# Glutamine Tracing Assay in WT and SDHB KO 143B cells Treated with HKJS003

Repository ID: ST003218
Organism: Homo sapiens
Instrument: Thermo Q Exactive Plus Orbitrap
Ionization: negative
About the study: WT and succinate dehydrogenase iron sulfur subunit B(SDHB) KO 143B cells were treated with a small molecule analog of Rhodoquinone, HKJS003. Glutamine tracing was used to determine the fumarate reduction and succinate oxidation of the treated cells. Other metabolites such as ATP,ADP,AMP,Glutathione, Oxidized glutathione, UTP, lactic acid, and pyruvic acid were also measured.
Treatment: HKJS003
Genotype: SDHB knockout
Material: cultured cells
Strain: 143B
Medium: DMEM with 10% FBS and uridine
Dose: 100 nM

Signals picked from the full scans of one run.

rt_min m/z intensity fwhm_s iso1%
9.09 393.095 1.5e5 10 -
9.09 428.016 1.4e5 14 -
9.09 427.021 1.3e5 13 -
9.11 131.083 3.5e5 13 -
9.11 99.008 1.8e5 17 -
9.11 94.003 1.3e5 13 -
9.11 115.014 9.7e4 9 -
9.11 84.019 9.5e4 9 -
9.11 141.091 8.8e4 34 -
9.11 99.044 7.4e4 9 -
9.11 94.040 5.6e4 6 -
9.12 607.114 1.1e5 13 -
9.14 152.040 1.6e5 11 -
9.14 130.022 1.6e5 13 -
9.14 123.036 1.5e5 11 -
9.14 232.010 1.3e5 11 -
9.14 152.052 1.2e5 10 -
9.14 421.065 8.7e4 9 -
9.14 345.023 7.1e4 10 -
9.14 74.031 6.6e4 7 -
9.14 131.025 6.1e4 10 -
9.14 292.941 5.5e4 11 -
9.14 612.080 1.6e5 13 -
9.14 604.131 5.0e4 10 -
9.16 73.028 4.7e5 14 -
9.16 323.029 3.0e5 14 11
9.16 192.017 2.8e5 10 -
9.16 322.045 2.6e5 10 -
9.16 314.042 2.5e5 11 10
9.16 317.028 1.3e5 8 -
9.16 202.945 1.3e5 17 -
9.16 613.084 1.1e5 12 47
9.16 789.141 8.2e4 13 -
9.16 75.035 7.0e4 6 -
9.16 684.052 6.6e4 14 -
9.16 246.936 6.5e4 11 -
9.16 563.069 5.6e4 10 -
9.17 685.051 6.6e4 13 -
9.17 494.047 5.1e4 14 -
9.18 304.036 4.3e5 11 21
9.18 402.995 1.4e5 7 -
9.18 380.027 1.1e5 9 -
9.18 172.142 7.2e4 47 -
9.18 115.050 7.0e4 32 -
9.18 158.925 6.8e4 9 -
9.18 113.054 6.3e4 10 -
9.18 151.039 5.3e4 9 -
9.18 140.071 5.2e4 7 -
9.18 125.023 5.0e4 9 -
9.19 493.027 7.1e4 11 -
9.19 408.008 6.0e4 10 -
9.21 481.167 4.1e5 10 -
9.21 360.016 2.9e5 13 -
9.21 628.057 2.1e5 16 -
9.21 126.055 8.1e4 49 -
9.21 377.034 7.7e4 8 -
9.21 158.081 6.3e4 26 -
9.21 282.039 5.2e4 11 -
9.21 509.198 2.1e5 10 22
9.21 273.038 1.6e5 16 -
9.21 467.151 1.4e5 9 23
9.21 613.140 1.1e5 12 -
9.21 606.034 1.1e5 13 -
9.23 614.137 3.2e5 12 48
9.23 495.183 3.2e5 9 27
9.23 264.946 1.2e5 17 -
9.23 248.957 1.1e5 9 -
9.23 755.076 1.0e5 10 -
9.23 111.008 6.0e4 17 -
9.24 508.987 1.4e5 7 -
9.24 482.170 9.3e4 11 -
9.24 617.141 5.8e4 13 39
9.26 629.055 1.7e5 15 28
9.26 416.967 9.1e4 6 -
9.26 352.057 7.2e4 16 -
9.26 380.945 1.8e5 7 11
9.26 357.000 1.6e5 7 -
9.26 616.140 5.6e4 14 -
9.28 258.038 2.8e5 10 -
9.28 89.013 8.3e4 22 -
9.28 164.115 7.3e4 46 -
9.28 460.087 6.9e4 10 -
9.28 190.972 5.3e4 10 -
9.30 108.019 4.7e5 7 -
9.30 110.035 4.2e5 9 -
9.30 320.029 4.1e5 6 -
9.30 202.072 3.9e5 48 -
9.30 93.008 3.7e5 7 -
9.30 172.062 3.6e5 20 -
9.30 173.046 2.9e5 9 -
9.30 187.062 2.8e5 13 -
9.30 198.078 2.8e5 7 -
9.30 177.077 2.8e5 13 -
9.30 94.003 2.6e5 6 -
9.30 138.066 2.6e5 13 -
9.30 146.035 2.5e5 13 -
9.30 116.024 2.3e5 13 -
9.30 190.073 2.3e5 19 -
9.30 158.046 2.1e5 7 -
9.30 134.071 2.0e5 7 -
